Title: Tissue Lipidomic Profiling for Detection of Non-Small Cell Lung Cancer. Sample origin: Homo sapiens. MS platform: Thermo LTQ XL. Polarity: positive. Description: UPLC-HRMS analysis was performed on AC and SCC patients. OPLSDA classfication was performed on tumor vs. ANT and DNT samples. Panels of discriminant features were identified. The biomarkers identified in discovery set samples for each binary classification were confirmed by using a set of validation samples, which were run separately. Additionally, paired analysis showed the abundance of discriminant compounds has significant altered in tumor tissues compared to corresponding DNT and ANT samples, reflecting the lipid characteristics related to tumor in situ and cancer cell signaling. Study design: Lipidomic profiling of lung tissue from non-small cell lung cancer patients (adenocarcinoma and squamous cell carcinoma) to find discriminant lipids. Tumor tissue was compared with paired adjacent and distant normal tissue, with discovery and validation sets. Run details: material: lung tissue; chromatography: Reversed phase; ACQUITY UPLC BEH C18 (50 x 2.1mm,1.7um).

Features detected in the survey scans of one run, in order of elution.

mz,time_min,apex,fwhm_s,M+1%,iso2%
609.3952,1.11,2.5e6,15,-,-
632.3913,1.11,2.3e6,7,-,-
367.3318,1.11,2.3e6,9,-,-
706.4632,1.11,1.9e6,11,-,-
240.2318,1.11,1.8e6,10,-,-
619.4384,1.11,1.7e6,11,-,-
714.4303,1.11,1.7e6,16,-,-
716.4478,1.11,1.2e6,9,-,-
570.4568,1.14,1.1e7,11,38,-
674.4618,1.14,1.1e7,7,45,-
363.3099,1.14,9.4e6,7,-,-
654.3312,1.14,8.7e6,8,25,-
636.3864,1.14,8.5e6,14,45,-
374.3025,1.14,8.4e6,16,-,-
646.4068,1.14,5.9e6,11,37,-
1017.6870,1.14,4.2e6,8,-,-
419.2557,1.14,2.6e6,8,-,-
558.3182,1.14,2.6e6,9,-,-
704.4470,1.14,1.9e6,12,-,-
622.3710,1.14,1.4e6,12,-,-
526.4311,1.18,1.1e7,12,35,-
319.2840,1.18,1.0e7,6,22,-
591.3864,1.18,7.7e6,12,-,-
445.2921,1.18,6.1e6,11,-,-
429.3183,1.18,6.1e6,11,-,-
336.3104,1.18,5.7e6,7,-,-
401.2663,1.18,4.1e6,8,-,-
508.3031,1.18,3.6e6,14,-,-
575.4121,1.18,2.6e6,14,-,-
331.2741,1.18,2.0e6,7,-,-
547.3603,1.21,8.1e6,14,-,-
482.4048,1.21,7.8e6,16,33,-
548.3703,1.21,7.7e6,12,33,-
672.4226,1.21,6.9e6,14,44,-
503.3342,1.21,6.6e6,10,27,-
692.4485,1.21,5.8e6,25,-,-
487.3600,1.21,5.5e6,11,-,-
385.2920,1.21,5.4e6,9,-,-
459.3078,1.21,4.4e6,11,-,-
531.3861,1.21,3.6e6,16,-,-
